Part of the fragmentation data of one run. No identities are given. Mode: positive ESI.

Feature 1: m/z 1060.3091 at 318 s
120.0800	38.6
219.1340	48.4
323.1701	68.4
332.2184	30.6
392.1924	100.0
410.2057	56.7
491.2601	72.9
526.2679	31.9
622.3539	32.9
840.4814	76.6

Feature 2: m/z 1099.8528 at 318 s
296.1941	38.5
300.1898	57.4
340.1619	58.0
341.1791	41.0
453.2438	38.3
706.3990	37.8
714.8788	100.0
715.3795	73.9
1032.6088	48.1
1033.6077	42.1

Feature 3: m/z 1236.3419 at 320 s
245.1126	100.0
340.1607	15.4
344.1799	31.0
455.2647	16.4
583.3229	63.6
584.3253	25.5
638.3504	23.7
827.4300	37.8
828.4310	21.0
1032.6051	23.9

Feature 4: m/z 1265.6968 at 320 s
245.1118	100.0
246.1158	13.0
455.2671	10.3
583.3210	56.3
584.3252	19.0
638.3492	19.4
827.4266	40.3
828.4329	19.2
968.0256	10.0
1032.6066	25.6

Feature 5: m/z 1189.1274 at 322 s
173.1275	58.3
201.1228	51.6
302.1703	40.0
323.1709	69.4
392.1922	100.0
410.2030	67.0
491.2617	56.0
509.2685	39.2
840.4803	84.1
841.4816	40.6

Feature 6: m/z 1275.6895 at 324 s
227.1015	31.4
326.1703	28.7
344.1809	22.8
475.2216	100.0
583.3218	65.1
584.3262	25.6
638.3493	33.9
1032.6079	24.5
1057.5330	34.5
1058.5377	21.8

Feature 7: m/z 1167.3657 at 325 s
120.0816	22.9
323.1711	52.3
392.1932	62.4
410.2013	32.9
413.2010	26.1
491.2611	49.6
509.2745	24.0
526.2714	22.3
640.3645	100.0
641.3703	35.8

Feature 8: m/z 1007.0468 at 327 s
201.1226	30.9
227.1024	69.7
300.1906	59.2
326.1706	53.3
340.1602	51.8
453.2443	32.4
455.2639	32.5
475.2209	100.0
583.3229	88.7
638.3494	39.7

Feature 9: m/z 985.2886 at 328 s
227.1017	72.4
249.1270	26.4
326.1700	40.0
340.1603	54.0
453.2456	38.2
455.2652	29.9
475.2207	100.0
583.3219	94.8
584.3265	28.6
638.3506	34.4

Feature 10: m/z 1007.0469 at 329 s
227.1021	79.1
300.1913	57.0
326.1694	47.8
340.1583	52.8
453.2444	34.7
455.2637	33.4
475.2210	100.0
583.3221	94.3
584.3232	31.7
638.3505	32.3

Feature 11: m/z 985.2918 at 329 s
227.1022	64.6
326.1707	38.2
340.1615	52.2
342.1801	29.7
453.2437	33.6
455.2640	37.4
475.2220	82.2
583.3229	100.0
584.3242	35.0
638.3503	35.3

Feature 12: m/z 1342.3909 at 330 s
227.1013	27.8
326.1693	34.8
457.2659	24.2
475.2210	100.0
476.2235	22.9
583.3221	76.6
584.3262	25.0
638.3506	28.5
1032.6095	31.0
1057.5361	38.1

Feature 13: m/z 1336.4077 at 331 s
227.1035	27.9
326.1712	34.5
457.2650	100.0
458.2675	26.8
583.3236	66.4
584.3284	21.4
638.3524	33.7
1032.6073	31.0
1039.5787	44.6
1040.5792	23.3

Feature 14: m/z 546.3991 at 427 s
89.0608	54.2
133.0849	100.0
134.0965	7.8
147.0818	7.6
177.1108	39.8
209.1152	13.5
247.2032	10.5
253.1379	7.5
273.2170	8.1

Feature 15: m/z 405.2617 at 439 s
142.0587	2.9
283.2618	11.1
284.2672	3.4
293.1390	2.8
405.2603	100.0

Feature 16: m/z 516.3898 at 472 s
89.0605	36.5
121.0656	70.8
133.0872	43.1
165.0868	55.2
177.1124	22.4
261.2215	100.0
305.2455	43.1
315.1828	24.1
359.2031	57.2
360.2084	31.6

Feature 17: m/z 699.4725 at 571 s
699.3723	4.9
699.4766	100.0

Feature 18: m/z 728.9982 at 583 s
727.4877	5.7
728.9984	100.0

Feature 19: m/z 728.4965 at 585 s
157.0986	4.7
621.4220	5.0
679.4672	4.9
728.4968	100.0

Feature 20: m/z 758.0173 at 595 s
186.1247	4.1
389.2518	2.9
447.2887	2.9
621.4180	3.1
679.4564	2.9
737.4976	2.7
755.4579	5.1
756.4476	2.9
756.5091	6.7
758.0179	100.0

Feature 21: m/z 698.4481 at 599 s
698.4495	100.0

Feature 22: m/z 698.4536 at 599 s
675.4500	10.5
675.9420	5.5
698.4490	100.0

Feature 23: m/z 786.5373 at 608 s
117.0898	4.3
184.0745	3.3
186.1234	2.5
284.8141	2.8
389.2498	4.8
447.2901	4.9
505.3319	3.0
563.3732	3.1
621.4133	3.0
786.5386	100.0

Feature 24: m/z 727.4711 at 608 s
359.2149	4.3
704.4672	7.6
704.9670	4.2
727.4711	100.0

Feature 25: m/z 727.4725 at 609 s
359.2083	4.1
475.2911	5.8
591.3757	4.7
727.4695	100.0

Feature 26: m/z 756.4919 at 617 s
87.0443	3.7
417.2421	3.1
473.2654	2.3
475.2847	2.8
733.9857	3.8
756.4910	100.0

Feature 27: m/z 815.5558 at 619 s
117.0899	3.9
175.1325	2.4
186.1259	2.2
389.2552	3.0
447.2953	2.7
505.3370	2.3
563.3704	2.7
621.4183	3.1
679.4525	2.3
815.5590	100.0

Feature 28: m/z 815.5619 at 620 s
99.0852	2.2
117.0899	1.9
157.1052	2.1
175.1362	1.9
389.2419	2.1
447.2948	2.5
563.3773	2.4
621.4144	2.4
737.4944	2.2
815.5582	100.0

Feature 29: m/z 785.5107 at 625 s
184.0757	3.7
284.8117	7.6
341.1842	3.8
359.2051	3.1
475.2782	5.4
591.3747	5.5
649.3997	3.2
763.0087	3.4
765.4915	3.2
785.5157	100.0

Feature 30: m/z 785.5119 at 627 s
87.0450	3.1
184.0737	4.9
284.8130	4.3
417.2487	3.0
475.2917	4.1
533.3246	3.7
649.4137	3.1
762.5168	3.9
763.0063	3.5
785.5122	100.0

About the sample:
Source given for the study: food metagenome
Instrument: maXis
Sample: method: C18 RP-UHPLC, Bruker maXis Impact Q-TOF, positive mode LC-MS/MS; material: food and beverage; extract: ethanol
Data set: Global Foodomics dataset 3500
Tags: food
Repository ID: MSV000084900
